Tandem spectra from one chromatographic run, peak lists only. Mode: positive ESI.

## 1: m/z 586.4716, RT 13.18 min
133.0777:10 134.0967:9 135.1172:9 146.0836:11 150.1259:34
151.0734:9 151.1322:16 172.1133:9 268.0457:9 284.2919:100
285.2916:12 322.1986:8 346.2849:11 351.1749:8 583.4938:9
584.4451:10 584.5269:25 586.4689:61

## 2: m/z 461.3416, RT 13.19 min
167.0340:2 177.1337:2 213.1621:2 226.9503:2 227.1393:2
241.1181:2 251.1085:2 289.1724:2 319.2156:2 403.3483:2
423.3019:2 423.3291:2 437.7293:2 440.3580:3 443.3266:5
458.3069:3 459.3202:35 461.3389:100

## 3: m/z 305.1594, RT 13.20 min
202.0684:7 218.9217:5 222.1312:8 237.1420:4 257.9410:4
285.0248:4 291.1080:5 295.0226:6 303.1399:7 303.2767:4
305.1561:100

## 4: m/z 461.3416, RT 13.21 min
135.1127:2 163.1473:2 200.9573:3 226.0069:2 253.0011:2
254.1674:3 279.1752:2 299.1793:3 329.2441:2 359.1989:12
360.2100:3 419.2884:3 421.3041:7 441.3176:2 458.3064:4
458.3632:2 459.3222:35 461.3385:100

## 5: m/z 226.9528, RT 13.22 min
137.0745:52 142.1180:64 158.9619:62 158.9713:70 158.9807:100
164.9137:51 167.1472:53 167.1781:55 168.1418:42 187.1077:71
196.1126:58 200.9694:52 209.0992:35 210.1336:66 212.1173:69
225.1939:47

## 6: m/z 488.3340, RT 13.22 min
162.1321:12 167.9939:18 218.9255:13 286.2255:12 431.3526:31
432.3539:19 445.3079:41 446.2747:16 446.3106:21 447.3211:32
447.3542:29 449.3094:23 449.3322:16 451.2944:13 485.3644:29
486.4135:27 486.4995:26 488.3347:100

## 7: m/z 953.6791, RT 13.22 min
172.1138:16 239.2275:15 328.1920:16 436.3232:18 462.3194:15
477.3320:20 479.3544:29 481.3659:18 485.1236:15 496.3364:26
497.3552:15 499.3898:15 509.3231:15 542.4800:25 677.8564:18
725.5615:16 748.7232:18 953.6700:100

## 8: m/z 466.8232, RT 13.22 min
118.9657:16 129.9850:15 163.1549:21 167.0932:15 197.9619:20
299.1774:27 311.2970:19 359.2003:52 360.2001:32 361.1958:36
362.1973:18 425.2772:19 427.2957:19 447.3290:16 464.2373:15
464.3531:37 464.4202:39 466.8201:100

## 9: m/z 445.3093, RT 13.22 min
97.0983:10 105.0684:10 158.9674:11 183.1165:10 207.1784:9
216.9415:9 226.9492:15 239.9668:9 254.2467:9 287.2129:10
302.1884:10 310.3216:10 403.2972:10 403.3603:9 404.3054:14
443.2889:14 443.3431:14 445.3063:100

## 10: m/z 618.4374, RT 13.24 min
150.1265:11 151.1280:7 351.9639:8 354.2177:7 393.9756:11
413.9739:7 455.9857:9 477.9850:11 540.0064:18 558.0172:13
575.4047:6 614.9028:6 615.4283:11 615.4707:15 616.4457:14
616.4567:10 616.5768:9 618.4321:100

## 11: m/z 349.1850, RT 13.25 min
118.0699:11 128.1447:14 157.1382:8 184.0760:7 184.0979:7
191.0783:8 264.2737:8 264.2985:4 265.2830:10 346.9254:6
347.2888:6 349.1849:100

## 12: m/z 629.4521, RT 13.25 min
150.1237:23 158.9622:30 173.0793:25 194.1912:14 222.9830:14
226.9504:39 245.1208:16 285.2192:14 343.2248:15 360.2133:15
361.2490:14 477.3415:14 609.4317:14 626.4147:26 626.5693:32
627.4326:53 627.5562:32 629.4514:100

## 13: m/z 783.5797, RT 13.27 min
301.1402:4 393.2968:100 394.2999:26 395.3015:3 413.2655:41
414.2697:18 415.2719:2

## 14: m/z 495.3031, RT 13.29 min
158.9626:9 207.0981:4 310.3093:13 318.0006:4 328.3257:7
331.2745:4 360.3203:5 361.3224:5 451.2942:5 452.3526:4
453.3170:4 457.3102:4 475.3239:5 492.3712:4 492.4540:16
493.3271:16 493.4567:4 495.2975:100

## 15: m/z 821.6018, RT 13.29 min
184.0735:11 198.9179:8 226.9487:12 393.2979:14 394.3064:8
413.2674:8 433.2880:16 449.3426:7 451.3661:10 475.3859:9
494.5696:8 495.2956:12 577.2829:7 755.5599:9 818.5383:8
819.4678:7 819.6360:9 821.5938:100

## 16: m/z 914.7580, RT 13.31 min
166.0822:3 459.3197:4 461.3363:8 462.3542:49 463.3557:22
464.3584:6 466.3659:3 468.3447:3 471.2457:36 472.2456:4
473.2466:2 475.3037:2 475.3857:100 476.3888:34 477.3376:3
477.3940:3 479.3491:3 912.7306:4

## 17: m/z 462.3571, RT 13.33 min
135.1148:9 136.1137:8 150.1266:100 151.1292:16 158.9748:8
166.0855:9 167.9946:11 174.1269:9 200.9572:10 295.1967:9
421.3115:8 423.3057:14 424.3135:10 435.8406:8 444.3308:10
459.3217:26 459.3792:9 460.3280:37

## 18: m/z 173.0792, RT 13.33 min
107.9685:12 120.0796:16 130.1597:15 132.0625:13 134.0989:13
136.1091:12 142.0680:10 156.0624:16 160.0992:30 171.0704:13
171.1433:12 173.0792:100

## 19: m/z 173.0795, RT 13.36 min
126.9758:13 135.1057:8 146.0981:12 148.1136:10 153.9588:10
159.0878:27 159.1066:9 171.0809:12 173.0789:100

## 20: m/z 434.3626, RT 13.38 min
122.0922:10 136.0186:9 162.0509:9 167.9958:9 177.0499:25
178.0540:7 195.0581:19 197.0501:10 234.1572:8 297.2452:9
319.2155:8 363.2607:17 377.7401:9 384.6643:9 391.3143:8
419.0461:8 419.3219:10 434.3579:100

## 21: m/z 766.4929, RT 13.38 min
135.1057:15 136.1129:15 150.1293:25 172.1107:15 217.1013:14
226.9543:27 431.3098:14 457.3135:17 461.3499:14 491.9283:14
551.3538:31 577.3712:35 578.3885:16 697.5330:26 763.5605:32
763.6094:21 764.5444:33 766.4890:100

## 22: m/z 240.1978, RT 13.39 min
109.1089:6 112.0872:9 124.0804:9 125.0946:5 135.0941:9
135.1172:7 136.1138:6 171.0705:5 181.1584:15 198.0935:7
221.1682:7 222.1845:8 224.1348:4 240.1986:100

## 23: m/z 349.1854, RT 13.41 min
111.1159:4 167.9974:3 172.1212:5 184.0719:5 212.1376:5
213.1737:8 249.1602:4 264.2685:16 270.2774:10 294.1379:4
307.1988:4 307.2581:5 322.1487:7 325.2710:6 333.1609:4
347.1651:6 347.3560:4 349.1816:100

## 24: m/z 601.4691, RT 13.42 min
116.0523:2 150.1267:12 172.1152:4 206.0743:2 236.0598:4
237.0598:2 238.0527:2 428.1407:2 463.3498:2 511.3747:2
512.3798:2 513.3894:2 545.4048:2 563.1078:2 598.5291:2
599.4119:3 599.4797:14 601.4652:100

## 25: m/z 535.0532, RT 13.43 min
116.0529:25 128.1433:5 150.1290:6 172.1145:60 173.1212:5
282.2774:33 284.2935:6 300.2897:14 471.1058:100 472.1060:19
472.1629:4 473.1017:46 474.1049:8 493.3355:4 495.3418:4
520.5226:4 532.4861:10 533.4785:4

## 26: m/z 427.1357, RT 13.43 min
116.0539:26 128.1432:100 129.1449:22 172.1140:28 204.0917:13
226.9541:7 254.0636:10 284.0142:8 285.0296:6 299.9900:8
318.0134:9 320.0004:6 363.1876:9 394.1496:15 396.1502:10
425.3114:8 425.3517:10 427.1325:18

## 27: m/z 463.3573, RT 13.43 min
124.0307:3 214.0989:2 242.2848:4 396.4107:3 405.3134:2
420.3960:2 421.3047:3 423.3237:2 439.0423:2 440.3234:3
447.3925:2 448.4033:2 460.3252:5 460.3781:12 461.2310:2
461.2882:3 461.3384:57 463.3542:100

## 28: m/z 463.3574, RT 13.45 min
116.0582:2 150.1259:2 156.1372:2 183.1705:2 240.2599:2
253.1849:2 256.9655:2 406.3518:2 419.3398:2 419.3961:3
421.3677:2 423.3268:2 425.3397:2 435.2930:2 460.3264:4
460.3783:19 461.3364:29 463.3556:100

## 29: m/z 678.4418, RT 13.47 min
150.1284:22 151.1307:6 172.1158:6 184.0717:24 185.0758:6
217.1038:7 463.3006:32 464.3068:7 489.3180:24 490.3227:12
631.4680:5 641.4191:5 675.5586:8 676.0858:5 676.4153:5
676.4729:11 676.5574:8 678.4366:100

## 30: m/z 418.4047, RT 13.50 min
95.0832:3 133.0955:4 149.0270:3 151.1322:3 184.0712:3
207.1097:3 221.9267:3 223.1528:3 226.9504:3 268.1892:3
349.2529:4 351.1871:3 360.3272:3 376.2951:3 391.3383:3
412.2704:3 416.3007:4 418.4007:100

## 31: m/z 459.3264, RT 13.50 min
107.0854:5 187.1540:7 189.0729:5 217.0149:5 231.1188:6
341.2594:5 357.1910:6 417.3162:11 418.3215:5 418.4005:69
419.4064:12 443.3310:5 451.4299:6 456.4539:15 457.3157:19
457.3695:12 457.4560:8 459.3229:100

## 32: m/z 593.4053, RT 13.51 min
119.0844:9 150.1285:34 151.1322:12 275.2356:11 311.1180:9
375.2381:12 401.2608:9 481.2748:13 488.3509:9 536.4829:10
590.3806:19 590.4329:21 590.4742:13 590.5694:21 591.3954:40
591.4650:20 591.5675:27 593.4039:100

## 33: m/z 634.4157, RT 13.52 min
150.1264:10 151.1323:9 158.9637:7 210.0933:6 226.9575:7
362.9247:12 419.2771:48 420.2810:10 430.9104:7 445.2937:31
446.2913:8 595.4473:7 631.4290:14 631.4716:19 631.5662:9
632.4515:15 632.6006:9 634.4105:100

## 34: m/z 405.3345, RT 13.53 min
107.0854:9 116.0555:11 134.0968:9 135.0016:8 140.0544:11
149.1327:8 184.0738:12 201.1501:9 222.1313:8 252.8746:9
255.2156:9 321.0567:9 345.3095:9 363.3444:10 364.9083:9
383.1827:9 403.2964:22 405.3322:100

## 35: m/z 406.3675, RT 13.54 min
124.9959:3 167.9975:3 187.1405:3 197.1035:4 213.1507:3
233.2235:3 262.2518:4 264.2648:3 265.2771:3 266.2725:3
321.2102:3 349.2953:3 351.2358:3 393.7697:3 396.2695:3
404.2299:3 404.3219:4 406.3637:100

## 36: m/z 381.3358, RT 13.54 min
107.9667:5 123.1303:8 135.1128:7 177.0465:6 177.1657:5
185.0798:7 186.1427:6 187.1188:11 264.2700:6 324.3065:6
334.3392:7 339.2699:7 341.2045:7 343.2183:6 365.2401:6
367.3643:23 379.2964:39 381.3336:100

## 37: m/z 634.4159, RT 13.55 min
150.1279:19 226.9471:23 283.2705:14 345.2050:13 347.2205:15
419.2742:32 420.2749:21 430.9125:13 445.2969:19 446.3009:18
595.4445:15 597.4592:17 631.4623:32 631.5638:18 632.4407:32
632.4760:36 632.6078:16 634.4069:100

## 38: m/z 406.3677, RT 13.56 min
93.0719:4 112.1189:4 121.1027:5 135.0017:10 137.1282:6
151.1470:4 163.1500:5 168.9947:4 173.1386:5 184.0750:8
199.1428:4 226.1598:6 264.2650:8 265.2772:5 267.2191:5
364.1570:4 404.3506:4 406.3637:100

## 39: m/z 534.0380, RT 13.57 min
130.1304:14 150.1275:37 151.1339:13 152.1396:14 169.0051:15
282.2779:100 284.3028:14 300.2875:21 357.9514:17 463.3481:33
464.3934:13 467.4434:14 493.3376:17 531.3906:24 531.4684:30
532.3670:24 532.4041:20 532.4821:54

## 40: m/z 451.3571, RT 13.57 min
115.0395:8 146.1031:7 161.1328:6 273.1728:6 282.2770:9
303.9463:8 327.2701:5 373.3787:7 384.3604:6 414.0830:6
431.3275:6 435.0940:7 437.3261:6 448.3979:10 449.3393:50
449.3827:12 449.4408:8 451.3566:100

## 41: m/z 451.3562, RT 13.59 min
135.0041:4 167.9964:3 179.0168:3 184.0794:5 217.1059:4
245.9790:4 259.1253:3 261.1926:3 262.1906:4 282.2781:9
382.3420:4 407.3225:4 409.3438:4 413.2654:4 448.3462:4
448.4751:5 449.3376:37 451.3563:100

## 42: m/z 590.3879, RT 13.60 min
135.1022:9 136.1143:13 150.1277:100 151.1302:19 172.1179:13
173.0802:21 184.0763:8 321.1817:9 350.0582:12 375.2493:20
376.2800:9 401.2637:11 587.4434:11 587.5358:11 588.4066:15
588.4589:15 588.5476:13 590.3857:34

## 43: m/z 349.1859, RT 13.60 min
143.0116:8 164.1404:8 165.1490:7 169.1293:7 177.0147:20
177.0511:7 184.0783:6 210.0877:9 237.1453:6 264.2635:8
273.0643:6 278.0992:5 303.1315:8 329.2821:7 335.3261:7
347.1788:7 347.3305:6 349.1816:100

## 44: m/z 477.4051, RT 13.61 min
116.0527:6 145.1063:4 167.9922:6 169.0023:3 211.1186:4
282.2852:4 301.1663:3 417.3125:3 419.2988:5 437.3381:4
459.3274:5 474.3762:4 475.0990:10 475.3196:13 475.3543:15
475.3852:7 475.4673:4 477.4013:100

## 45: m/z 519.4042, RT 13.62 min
115.0876:14 150.1258:14 207.9870:8 270.3106:20 332.2062:6
353.3136:15 386.9865:6 451.3524:8 475.3085:8 476.3386:7
477.3323:25 478.3387:9 479.3509:27 481.3640:14 516.4579:11
517.3840:7 517.4661:10 519.4001:100

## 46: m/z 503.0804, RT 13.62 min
136.1115:3 150.1267:5 172.1134:5 362.9196:3 373.2552:3
442.3077:3 459.3214:7 460.3263:10 461.3391:21 462.3382:11
463.3538:100 464.3590:35 465.3630:7 481.3641:3 500.3971:4
501.3972:5 501.4138:4 501.4264:5

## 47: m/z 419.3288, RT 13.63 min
95.0908:5 121.1038:6 127.1475:11 149.0235:88 150.0265:10
167.0312:12 185.1391:4 197.1310:5 201.1019:5 207.1152:6
226.9487:7 227.1415:8 228.1420:6 265.1956:5 293.1789:11
416.3208:5 417.3109:7 419.3295:100

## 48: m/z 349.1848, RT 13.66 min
122.0965:8 136.1160:5 151.1296:5 159.1103:9 176.0650:6
177.0146:9 184.0747:6 200.9551:6 217.1963:7 226.9501:7
238.0958:8 263.1964:5 280.2267:7 342.2706:8 343.7782:7
347.1628:6 347.2221:7 349.1809:100

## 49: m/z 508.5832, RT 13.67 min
123.1168:9 158.9998:8 222.1013:8 283.2583:12 441.2957:86
442.2992:29 443.3022:12 464.3589:21 465.3127:8 465.3673:20
471.3766:8 505.3834:11 505.4290:11 505.4571:15 506.3663:16
506.3993:14 506.4694:32 508.5773:100

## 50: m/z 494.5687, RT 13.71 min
125.1325:4 242.2828:8 280.1937:3 301.1836:4 394.2711:3
441.2968:4 451.3518:8 451.3976:3 452.2844:3 453.3117:5
455.1245:4 455.3342:6 456.2249:4 492.3250:3 492.4078:3
492.4554:14 492.5211:3 494.5658:100

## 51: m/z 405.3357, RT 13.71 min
122.0989:12 142.0896:12 167.0804:12 167.9940:100 168.9937:24
169.9894:20 170.0933:15 184.0744:23 211.1562:12 213.1709:12
268.3065:13 268.9622:11 284.2925:20 297.1630:11 366.4008:12
389.3194:12 403.3273:36 405.3310:41

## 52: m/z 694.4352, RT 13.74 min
150.1256:16 172.1188:13 393.1086:20 396.1467:15 420.8882:13
424.1392:100 425.1432:20 426.1328:11 560.5003:20 561.4978:11
653.5538:8 690.5209:10 690.7813:9 690.9867:9 691.4518:14
691.5483:18 692.5480:12 694.4261:74

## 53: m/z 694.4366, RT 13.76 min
136.1184:8 150.1272:18 169.0540:8 217.1045:8 226.9511:13
260.0694:8 396.1420:12 397.1397:13 424.1378:100 425.1401:27
426.1371:13 427.1364:11 560.5007:63 561.5015:35 691.6879:10
691.7802:11 692.4575:13 692.6031:10

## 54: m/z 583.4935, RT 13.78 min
135.0016:9 135.1086:6 142.9377:5 150.1256:26 175.1079:5
190.1580:6 264.2701:12 281.1538:5 291.2642:5 294.9371:5
343.2068:6 356.1646:7 520.4916:9 543.3728:5 581.3875:7
581.4513:11 581.5907:12 583.4887:100

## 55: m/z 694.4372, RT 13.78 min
133.0708:7 150.1279:10 173.0744:7 287.2364:7 311.2928:16
396.1442:16 424.1380:100 425.1432:34 426.1367:18 456.2884:11
479.3503:7 560.5005:100 561.5037:36 691.4998:10 691.7980:8
692.4954:11 692.5721:7 694.4303:53

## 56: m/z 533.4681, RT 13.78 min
113.1071:17 150.1262:32 199.1801:31 200.1875:16 240.1055:15
264.2699:26 265.2670:27 362.9194:16 463.3512:19 464.3536:19
485.4610:18 493.3654:18 530.3905:32 530.4640:26 530.5194:15
531.4605:29 531.5393:22 533.4665:100

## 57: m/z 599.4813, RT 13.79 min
139.0668:14 150.1272:55 152.1443:15 173.0785:34 283.2802:19
308.1412:13 310.3176:17 463.1841:15 539.4229:14 557.4552:22
560.5005:25 561.5018:20 562.5266:14 596.4485:35 596.5237:15
596.6123:25 597.4627:85 599.4737:100

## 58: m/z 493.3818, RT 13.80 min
116.0555:3 212.1081:3 270.3193:3 282.2798:14 283.2802:5
331.9741:2 449.3362:5 451.2099:2 451.3557:6 451.4086:2
452.3438:4 455.3217:2 457.3009:2 490.4349:5 491.3425:3
491.3795:7 491.4342:5 493.3785:100

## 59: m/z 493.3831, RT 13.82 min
212.1088:5 226.2136:3 268.2969:4 282.2780:11 283.2790:4
320.0021:3 405.3271:5 449.3409:4 451.3500:8 453.3073:4
455.3301:9 456.3526:3 477.3876:3 490.4447:10 490.4884:4
491.3676:5 491.4482:4 493.3788:100

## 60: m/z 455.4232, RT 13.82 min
97.0984:11 137.1352:11 143.1163:11 147.1175:11 156.1392:32
157.1418:29 187.0343:12 199.1801:100 215.1864:11 217.1904:31
218.1922:11 245.1525:11 437.3550:15 452.3585:12 452.4148:17
453.3004:16 453.3607:41 455.4236:39

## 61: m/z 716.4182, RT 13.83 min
136.1155:22 150.1269:66 184.0729:47 252.2733:21 260.1161:16
264.2676:64 416.2442:18 478.4971:18 479.3491:25 536.4996:40
575.5020:19 657.5526:15 698.5541:61 699.5640:16 712.4932:15
713.6028:16 714.5654:24 716.4155:100

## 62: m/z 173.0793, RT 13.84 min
130.0668:7 132.0810:8 146.0838:7 158.0930:5 159.0905:5
160.1037:6 173.0790:100

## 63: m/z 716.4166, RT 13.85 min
150.1288:30 184.0751:28 185.0744:16 252.2689:29 264.2704:100
265.2728:18 282.2750:20 478.3322:10 507.5038:10 518.4940:14
536.5067:45 537.5096:21 577.5544:10 698.5552:68 699.5630:22
700.5511:10 714.6791:10 716.4107:47

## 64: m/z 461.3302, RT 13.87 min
136.0226:3 150.0368:7 151.0321:3 152.0328:3 167.9929:8
177.0486:59 178.0517:11 179.0439:4 195.0587:100 196.0610:12
197.0551:6 226.9512:5 311.2963:10 312.2971:4 418.2913:3
443.3108:5 459.3200:6 459.4167:3

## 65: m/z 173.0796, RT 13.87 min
135.1091:9 159.0929:7 160.0973:9 171.0967:6 173.0777:100

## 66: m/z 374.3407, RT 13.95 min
150.1309:5 175.0608:4 230.0673:4 259.1061:2 283.1868:4
358.1397:4 371.0442:2 372.2719:3 372.3237:4 374.3383:100

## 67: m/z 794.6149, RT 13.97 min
116.0556:6 150.1277:10 217.1084:9 226.9519:15 261.1280:7
357.1988:8 359.2273:8 373.2018:6 389.2609:8 471.1078:7
483.4292:6 495.3490:6 504.0831:10 507.3291:8 750.5767:6
758.0156:6 791.5288:7 794.6089:100

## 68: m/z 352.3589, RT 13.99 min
134.9994:6 164.1453:6 184.0737:7 185.0743:7 210.1020:8
216.9240:5 252.2642:7 311.3076:5 325.2460:8 336.2157:4
348.7782:4 349.1961:9 350.1853:9 350.2851:4 350.3410:6
352.3567:100

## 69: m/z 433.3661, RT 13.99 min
123.1170:6 145.1016:6 158.9630:6 169.0981:8 176.9775:7
226.9515:26 237.1298:7 237.1635:7 248.1216:6 285.2298:8
308.1064:8 365.1333:11 392.1834:6 393.2756:6 409.1769:6
430.3535:7 431.3396:13 433.3634:100

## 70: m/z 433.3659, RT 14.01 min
105.0685:6 135.1197:7 150.1284:6 158.9637:12 167.9943:9
169.9948:8 172.0718:8 213.1245:7 226.9570:8 236.2206:8
281.2209:6 352.1539:7 375.2075:7 415.2907:7 416.3011:6
431.2020:7 431.4342:7 433.3604:100

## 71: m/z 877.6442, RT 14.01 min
150.1297:10 151.1323:10 158.9650:12 172.1172:15 175.0423:11
217.1028:26 226.9507:12 242.9358:11 261.1282:13 400.2053:10
522.5888:16 560.3487:10 583.4252:11 616.5580:17 637.4789:15
751.6129:10 875.6506:21 877.6351:100

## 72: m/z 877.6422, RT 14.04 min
125.1325:8 135.0017:7 136.1186:7 217.1052:14 221.0648:9
260.0936:7 270.9733:7 401.0801:7 432.8716:7 441.2384:9
539.8487:7 780.0076:7 794.5958:7 814.6560:6 844.7159:7
875.9742:7 876.0781:10 877.6393:100

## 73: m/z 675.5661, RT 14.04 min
136.1116:17 150.1260:67 217.1058:30 310.3112:21 366.2608:23
394.2869:21 588.5305:29 610.4928:17 631.4301:17 632.4808:17
672.6290:25 673.4097:27 673.4584:34 673.5028:22 673.5593:18
673.6395:21 674.0331:17 675.5645:100

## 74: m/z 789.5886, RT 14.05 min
137.1118:6 150.1273:13 158.9605:7 217.1028:19 226.9509:13
412.1655:6 722.5526:24 723.5566:15 742.4906:6 746.5416:6
785.5005:6 785.5576:7 785.5973:11 786.0555:6 787.5236:10
787.5909:12 788.0071:6 789.5858:100

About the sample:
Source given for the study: mixed oral bacterial isolates
MS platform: maXis
Material: biofilm extract
Project: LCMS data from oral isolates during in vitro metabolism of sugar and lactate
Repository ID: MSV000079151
